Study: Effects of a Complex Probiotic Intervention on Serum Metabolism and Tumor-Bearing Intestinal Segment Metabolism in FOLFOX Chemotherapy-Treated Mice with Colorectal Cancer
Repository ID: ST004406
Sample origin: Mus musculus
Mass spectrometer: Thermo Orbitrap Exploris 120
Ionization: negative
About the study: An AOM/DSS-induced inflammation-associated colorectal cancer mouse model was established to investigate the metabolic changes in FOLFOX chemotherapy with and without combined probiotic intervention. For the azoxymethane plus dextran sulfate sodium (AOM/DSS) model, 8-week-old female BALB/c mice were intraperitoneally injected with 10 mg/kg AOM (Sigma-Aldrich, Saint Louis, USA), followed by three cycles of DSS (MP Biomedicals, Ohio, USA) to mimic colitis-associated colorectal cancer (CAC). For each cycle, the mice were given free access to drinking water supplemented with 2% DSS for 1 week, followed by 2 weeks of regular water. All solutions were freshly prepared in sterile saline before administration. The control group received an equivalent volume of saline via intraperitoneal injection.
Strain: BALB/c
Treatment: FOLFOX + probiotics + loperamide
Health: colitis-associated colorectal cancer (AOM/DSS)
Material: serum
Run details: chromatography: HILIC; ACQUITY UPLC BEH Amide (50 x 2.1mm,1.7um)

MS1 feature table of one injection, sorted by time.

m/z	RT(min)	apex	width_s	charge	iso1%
311.073	3.79	5.0e4	5	-	-
577.058	3.79	2.9e4	4	-	-
206.010	3.79	2.7e4	3	-	-
214.048	3.81	9.0e5	3	-	-
104.035	3.81	2.2e5	8	-	-
142.051	3.81	6.5e4	4	-	-
425.122	3.81	6.2e4	27	1	21
299.025	3.81	6.2e4	2	-	-
382.098	3.81	4.8e4	2	-	-
378.054	3.81	3.1e4	3	-	-
146.958	3.81	2.4e4	9	-	-
330.031	3.82	3.7e4	27	-	-
296.051	3.82	3.7e4	3	-	-
273.072	3.82	3.2e4	5	-	-
174.040	3.83	4.6e5	3	-	-
487.178	3.83	5.9e4	3	-	-
427.018	3.83	2.8e4	18	-	-
404.104	3.84	9.4e4	5	1	12
342.139	3.84	4.9e4	7	-	-
278.073	3.84	2.2e4	5	-	-
256.091	3.86	4.2e4	9	-	-
174.088	3.87	2.9e5	8	1	7
259.065	3.87	1.1e5	7	1	9
147.029	3.87	1.0e5	6	-	-
131.082	3.87	9.0e4	8	-	-
237.083	3.87	6.8e4	6	-	-
336.078	3.87	3.3e4	4	-	-
418.081	3.87	2.3e4	4	-	-
146.045	3.88	1.1e6	3	1	6
152.059	3.88	7.1e5	3	-	-
416.178	3.88	6.4e5	3	-	-
231.023	3.88	1.8e5	3	-	-
237.037	3.88	1.2e5	3	-	-
278.000	3.88	1.1e5	19	-	-
250.030	3.88	6.5e4	5	-	-
474.209	3.88	6.5e4	3	-	-
173.056	3.88	5.7e4	3	-	-
168.027	3.88	4.8e4	4	-	-
365.057	3.88	4.8e4	3	-	-
256.044	3.88	4.4e4	4	-	-
359.043	3.88	4.3e4	3	-	-
314.096	3.88	4.3e4	4	-	-
332.033	3.88	3.8e4	5	-	-
321.094	3.88	3.6e4	3	-	-
414.036	3.88	3.1e4	6	-	-
315.080	3.88	3.0e4	2	-	-
343.076	3.88	3.0e4	3	-	-
320.110	3.88	2.3e4	4	-	-
288.119	3.90	1.1e5	5	-	-
245.077	3.92	3.0e4	2	-	-
503.210	3.94	8.1e4	3	-	-
141.017	3.95	1.2e6	6	-	-
300.085	3.95	2.3e5	3	-	-
226.048	3.95	2.0e5	3	-	-
146.958	3.95	3.2e4	16	-	-
508.963	3.96	2.5e4	12	-	-
217.082	3.98	3.9e4	5	-	-
160.061	3.98	2.7e4	7	-	-
133.014	3.99	2.0e5	3	-	-
239.114	4.01	2.0e5	4	1	9
324.092	4.01	6.1e4	4	-	-
321.117	4.01	2.8e4	3	-	-
386.032	4.02	1.3e5	3	-	-
141.017	4.03	1.0e6	6	-	-
162.939	4.03	4.0e4	18	-	-
426.960	4.03	3.3e4	11	-	-
247.989	4.03	2.5e4	19	-	-
247.093	4.05	3.1e4	5	-	-
344.957	4.05	3.0e4	18	-	-
232.978	4.05	2.9e4	19	-	-
381.008	4.05	2.3e4	12	-	-
225.099	4.06	1.1e5	4	-	-
235.953	4.08	2.5e5	16	-	-
88.987	4.08	3.3e4	9	-	-
167.931	4.08	3.1e4	18	-	-
314.929	4.09	3.9e4	13	-	-
236.952	4.09	3.9e4	16	-	-
133.014	4.10	1.4e6	3	-	-
194.905	4.10	1.1e6	3	-	-
270.938	4.10	8.5e5	3	-	-
191.019	4.10	3.9e5	4	-	-
260.088	4.10	5.3e4	2	-	-
203.067	4.10	4.4e4	6	-	-
314.859	4.12	2.7e5	5	-	-
121.029	4.12	8.0e4	10	-	-
111.020	4.12	7.3e4	8	-	-
125.900	4.12	6.7e4	7	-	-
254.220	4.12	5.5e4	12	-	-
129.055	4.12	4.8e4	5	-	-
131.071	4.12	2.6e4	10	-	-
236.883	4.13	1.8e6	2	-	-
196.931	4.13	1.7e6	3	-	-
89.024	4.13	1.7e6	6	1	4
195.926	4.13	1.6e6	3	-	-
141.016	4.13	1.5e6	10	-	-
176.916	4.13	1.5e6	3	-	-
254.893	4.13	1.3e6	2	-	-
336.857	4.13	1.1e6	4	-	-
259.838	4.13	1.0e6	3	-	-
96.964	4.13	7.5e5	2	-	-
97.959	4.13	7.5e5	3	-	-
96.956	4.13	7.2e5	3	-	-
96.955	4.13	5.9e5	2	-	-
314.875	4.13	4.9e5	3	-	-
179.882	4.13	3.7e5	4	-	-
103.040	4.13	3.5e5	8	-	-
292.894	4.13	3.5e5	4	-	-
232.882	4.13	3.4e5	3	-	-
96.963	4.13	3.4e5	4	-	-
79.957	4.13	3.1e5	2	-	-
352.831	4.13	3.0e5	4	-	-
118.941	4.13	2.8e5	4	-	-
96.954	4.13	2.4e5	2	-	-
73.029	4.13	2.3e5	4	-	-
96.965	4.13	2.2e5	2	-	-
218.904	4.13	2.2e5	3	-	-
198.918	4.13	1.9e5	2	-	-
130.087	4.13	1.6e5	14	-	-
116.071	4.13	1.6e5	7	-	-
338.853	4.13	1.5e5	4	-	-
330.839	4.13	1.4e5	2	-	-
112.051	4.13	1.4e5	7	-	-
88.040	4.13	1.3e5	4	-	-
96.952	4.13	1.2e5	3	-	-
123.902	4.13	1.2e5	9	-	-
96.966	4.13	1.2e5	4	-	-
312.880	4.13	1.1e5	4	-	-
156.926	4.13	1.1e5	4	-	-
97.964	4.13	9.9e4	2	-	-
102.056	4.13	9.5e4	6	-	-
178.962	4.13	8.4e4	3	-	-
114.056	4.13	8.2e4	8	-	-
113.024	4.13	7.6e4	7	-	-
294.887	4.13	6.9e4	4	-	-
131.034	4.13	5.8e4	12	-	-
356.888	4.13	5.1e4	3	-	-
75.008	4.13	5.0e4	5	-	-
275.020	4.13	4.8e4	3	-	-
71.014	4.13	4.5e4	5	-	-
149.944	4.13	4.3e4	5	-	-
171.102	4.13	4.3e4	6	-	-
485.067	4.13	4.1e4	6	-	-
115.040	4.13	4.0e4	7	-	-
174.988	4.13	4.0e4	6	-	-
95.952	4.13	3.9e4	4	-	-
134.915	4.13	3.8e4	3	-	-
112.040	4.13	3.4e4	6	-	-
199.133	4.13	3.4e4	5	-	-
131.082	4.13	2.9e4	7	-	-
133.106	4.13	2.7e4	9	-	-
157.123	4.13	2.6e4	8	-	-
250.144	4.13	2.6e4	8	-	-
134.047	4.13	2.6e4	6	-	-
456.806	4.14	9.0e5	4	-	-
472.780	4.14	5.0e5	4	-	-
576.756	4.14	3.9e5	4	-	-
592.729	4.14	2.7e5	4	-	-
175.936	4.14	2.1e5	4	-	-
458.802	4.14	1.5e5	4	-	-
696.704	4.14	1.4e5	4	-	-
474.777	4.14	1.2e5	4	-	-
94.980	4.14	1.1e5	6	-	-
608.703	4.14	1.0e5	3	-	-
488.755	4.14	9.7e4	3	-	-
594.726	4.14	9.2e4	3	-	-
578.751	4.14	8.7e4	3	-	-
112.985	4.14	7.6e4	6	-	-
683.099	4.14	6.0e4	9	1	33
147.946	4.14	5.9e4	7	-	-
534.784	4.14	4.9e4	4	-	-
283.255	4.14	4.6e4	17	-	-
199.170	4.14	4.6e4	4	-	-
125.024	4.14	3.2e4	13	-	-
117.055	4.14	3.0e4	6	-	-
239.059	4.14	2.7e4	8	-	-
329.248	4.14	2.6e4	9	-	-
162.982	4.14	2.4e4	15	-	-
274.103	4.15	6.8e5	5	1	11
196.885	4.15	5.5e5	4	-	-
158.993	4.15	2.5e5	7	-	-
176.933	4.15	2.3e5	4	-	-
712.678	4.15	1.5e5	4	-	-
272.918	4.15	1.1e5	3	-	-
251.866	4.15	9.1e4	4	-	-
171.910	4.15	6.8e4	13	-	-
197.884	4.15	6.4e4	4	-	-
728.652	4.15	6.1e4	3	-	-
286.970	4.15	6.1e4	5	-	-
90.009	4.15	5.3e4	5	-	-
142.050	4.15	4.8e4	11	-	-
281.240	4.15	4.2e4	7	-	-
105.989	4.15	3.2e4	14	-	-
202.026	4.15	3.1e4	7	-	-
256.960	4.15	2.8e4	7	-	-
330.891	4.17	5.3e5	3	1	15
254.910	4.17	5.0e5	3	-	-
312.855	4.17	4.9e5	4	-	-
253.913	4.17	4.8e5	3	-	-
304.981	4.17	3.7e5	2	-	-
306.856	4.17	2.5e5	3	-	-
240.870	4.17	2.1e5	3	-	-
135.029	4.17	2.0e5	4	-	-
348.902	4.17	2.0e5	3	-	-
311.855	4.17	1.9e5	3	-	-
308.854	4.17	1.9e5	3	-	-
372.070	4.17	1.4e5	4	-	-
207.014	4.17	1.4e5	3	-	-
392.922	4.17	1.3e5	2	-	-
260.872	4.17	1.3e5	4	-	-
408.868	4.17	1.2e5	2	-	-
358.838	4.17	1.1e5	3	-	-
314.946	4.17	8.7e4	2	-	-
238.891	4.17	8.3e4	6	-	-
298.915	4.17	8.2e4	2	-	-
242.872	4.17	7.6e4	3	-	-
390.857	4.17	6.8e4	4	-	-
374.813	4.17	5.1e4	5	-	-
233.077	4.17	4.4e4	4	-	-
394.052	4.17	4.3e4	4	-	-
313.949	4.17	4.3e4	2	-	-
122.024	4.17	4.1e4	12	-	-
112.937	4.17	4.0e4	5	-	-
234.903	4.17	4.0e4	4	-	-
396.795	4.17	3.8e4	4	-	-
256.093	4.17	3.6e4	4	-	-
119.035	4.17	3.5e4	8	-	-
138.970	4.17	3.3e4	6	-	-
418.777	4.17	3.3e4	4	-	-
133.014	4.18	1.8e6	12	1	5
287.952	4.18	1.7e6	4	-	-
366.926	4.18	1.3e6	4	1	18
210.972	4.18	8.7e5	36	-	-
272.882	4.18	8.5e5	4	-	-
330.995	4.18	7.5e5	4	1	14
289.948	4.18	7.4e5	4	1	15
269.942	4.18	5.9e5	3	-	-
348.915	4.18	5.6e5	3	1	21
101.024	4.18	4.1e5	9	-	-
290.945	4.18	4.1e5	4	-	-
314.964	4.18	4.0e5	3	-	-
198.953	4.18	3.9e5	4	-	-
282.975	4.18	3.6e5	9	-	-
365.929	4.18	3.1e5	4	-	-
310.854	4.18	2.9e5	3	-	-
309.855	4.18	2.8e5	3	-	-
312.985	4.18	2.6e5	3	1	15
271.938	4.18	2.4e5	3	-	-
390.832	4.18	2.3e5	3	-	-
372.970	4.18	2.2e5	3	-	-
209.975	4.18	2.1e5	36	-	-
273.882	4.18	1.9e5	4	-	-
177.003	4.18	1.8e5	4	-	-
388.831	4.18	1.8e5	3	-	-
329.999	4.18	1.8e5	4	-	-
408.973	4.18	1.7e5	3	1	22
444.903	4.18	1.7e5	3	-	-
115.003	4.18	1.6e5	12	-	-
347.919	4.18	1.6e5	3	-	-
238.869	4.18	1.6e5	3	-	-
236.987	4.18	1.5e5	4	-	-
387.832	4.18	1.5e5	3	-	-
272.935	4.18	1.5e5	3	-	-
237.870	4.18	1.4e5	3	-	-
235.008	4.18	1.4e5	14	-	-
220.939	4.18	1.3e5	6	-	-
384.833	4.18	1.3e5	2	-	-
234.871	4.18	1.2e5	3	-	-
470.900	4.18	1.1e5	3	-	-
294.992	4.18	1.1e5	3	-	-
192.961	4.18	9.9e4	4	-	-
197.957	4.18	9.3e4	4	-	-
200.944	4.18	9.1e4	7	-	-
386.831	4.18	9.0e4	2	-	-
274.879	4.18	8.4e4	3	-	-
236.870	4.18	8.4e4	3	-	-
350.858	4.18	8.3e4	3	-	-
196.903	4.18	8.1e4	10	-	-
313.968	4.18	7.9e4	2	-	-
283.067	4.18	7.6e4	7	-	-
426.894	4.18	7.6e4	2	-	-
311.989	4.18	7.5e4	3	-	-
239.870	4.18	6.9e4	3	-	-
166.014	4.18	6.5e4	12	-	-
116.982	4.18	6.2e4	6	-	-
390.962	4.18	5.7e4	3	-	-
82.954	4.18	5.7e4	4	-	-
181.937	4.18	5.4e4	4	-	-
208.937	4.18	5.4e4	4	-	-
333.058	4.18	5.2e4	3	-	-
342.875	4.18	4.8e4	4	-	-
407.976	4.18	4.8e4	2	-	-
216.964	4.18	4.6e4	5	-	-
283.974	4.18	4.4e4	7	-	-
153.991	4.18	4.3e4	3	-	-
373.042	4.18	4.3e4	12	-	-
296.085	4.18	4.0e4	5	-	-
303.130	4.18	4.0e4	3	-	-
212.969	4.18	3.9e4	9	-	-
87.008	4.18	3.8e4	12	-	-
192.022	4.18	3.8e4	8	-	-
199.953	4.18	3.8e4	3	-	-
234.012	4.18	3.7e4	15	-	-
360.952	4.18	3.6e4	3	-	-
138.987	4.18	3.6e4	15	-	-
235.991	4.18	3.4e4	3	-	-
395.063	4.18	3.4e4	6	-	-
176.895	4.18	3.3e4	6	-	-
378.962	4.18	3.0e4	3	-	-
402.803	4.18	2.7e4	3	-	-
200.950	4.18	2.5e4	4	-	-
279.034	4.18	2.3e4	5	-	-
88.988	4.19	1.7e6	8	1	2
132.030	4.19	1.8e5	9	-	-
281.978	4.19	1.0e5	9	-	-
282.948	4.19	7.7e4	9	-	-
211.970	4.19	3.7e4	34	-	-
281.014	4.19	2.5e4	5	-	-
264.949	4.19	2.4e4	6	-	-
328.983	4.19	2.2e4	27	-	-
225.007	4.21	3.3e5	2	-	-
262.952	4.21	2.9e5	7	-	-
200.965	4.21	1.2e5	11	-	-
340.930	4.21	9.8e4	9	-	-
261.001	4.21	6.2e4	4	-	-
263.952	4.21	2.8e4	6	-	-
111.008	4.22	3.9e5	5	1	5
85.029	4.22	3.5e5	5	1	4
171.006	4.22	2.1e5	9	1	4
187.024	4.22	3.2e4	7	-	-
173.965	4.23	1.1e5	38	-	-
317.098	4.23	9.1e4	3	-	-
243.895	4.23	4.1e4	10	-	-
737.310	4.23	2.9e4	3	-	-
181.009	4.23	2.6e4	31	-	-
260.088	4.23	2.4e4	5	-	-
212.980	4.24	5.9e5	2	-	-
303.082	4.24	5.3e5	3	1	12
285.072	4.24	3.6e5	3	-	-
686.785	4.24	1.9e5	3	2	64
110.970	4.24	5.2e4	14	-	-
138.980	4.26	3.0e4	11	-	-
210.991	4.27	8.8e4	3	-	-
230.039	4.27	3.1e4	27	-	-
189.040	4.29	3.5e4	6	-	-
300.048	4.29	3.2e4	10	-	-
595.770	4.30	5.5e5	5	2	70
141.016	4.31	8.6e5	11	-	-
175.024	4.31	7.2e5	4	1	8
88.988	4.31	7.1e5	12	-	-
281.240	4.31	2.8e4	6	-	-
157.014	4.33	7.2e4	3	-	-
794.823	4.39	2.8e5	3	2	73
616.192	4.39	1.1e5	3	2	59
575.749	4.41	3.4e4	6	2	61
275.088	4.41	3.2e4	6	-	-
673.280	4.43	2.8e5	4	2	74
133.014	4.45	1.1e6	8	-	-
710.814	4.45	9.3e5	4	2	68
101.024	4.45	3.5e5	10	-	-
158.993	4.45	1.5e5	5	-	-
695.792	4.45	9.5e4	3	2	72
721.805	4.45	5.0e4	3	2	70
78.980	4.45	3.7e4	3	-	-
79.035	4.45	2.4e4	3	-	-
660.291	4.46	4.5e5	3	2	67
403.146	4.47	4.1e4	3	-	-
174.988	4.49	2.2e5	15	1	6
688.286	4.49	6.7e4	4	2	75
344.957	4.49	2.6e4	30	-	-
345.015	4.49	2.4e4	36	-	-
494.682	4.50	5.7e4	6	2	41
781.317	4.53	7.5e5	3	2	80
792.308	4.53	6.5e4	3	2	92
520.543	4.53	5.9e4	3	3	93
803.829	4.54	2.7e5	3	2	69
696.283	4.54	2.4e5	2	2	71
381.008	4.54	2.8e4	35	-	-
545.565	4.55	2.5e5	4	3	79
196.994	4.55	1.4e5	58	-	-
789.829	4.55	4.6e4	3	-	-
161.009	4.55	4.6e4	22	-	-
112.040	4.55	3.6e4	46	-	-
162.030	4.55	3.0e4	45	-	-
125.024	4.55	3.0e4	44	-	-
155.034	4.55	2.7e4	26	-	-
305.022	4.55	2.5e4	35	-	-
879.327	4.55	2.3e4	6	-	-
133.014	4.57	1.5e6	20	-	-
768.327	4.57	1.5e6	4	2	84
88.988	4.57	1.2e6	9	1	2
89.024	4.57	1.1e6	44	1	3
141.016	4.57	1.1e6	7	-	-
101.024	4.57	6.6e5	5	1	5
829.842	4.57	3.1e5	5	2	79
117.019	4.57	2.0e5	17	-	-
837.828	4.57	1.2e5	4	2	80
779.318	4.57	1.1e5	4	2	89
96.960	4.57	1.1e5	24	-	-
840.832	4.57	1.1e5	4	2	75
91.040	4.57	1.1e5	4	-	-
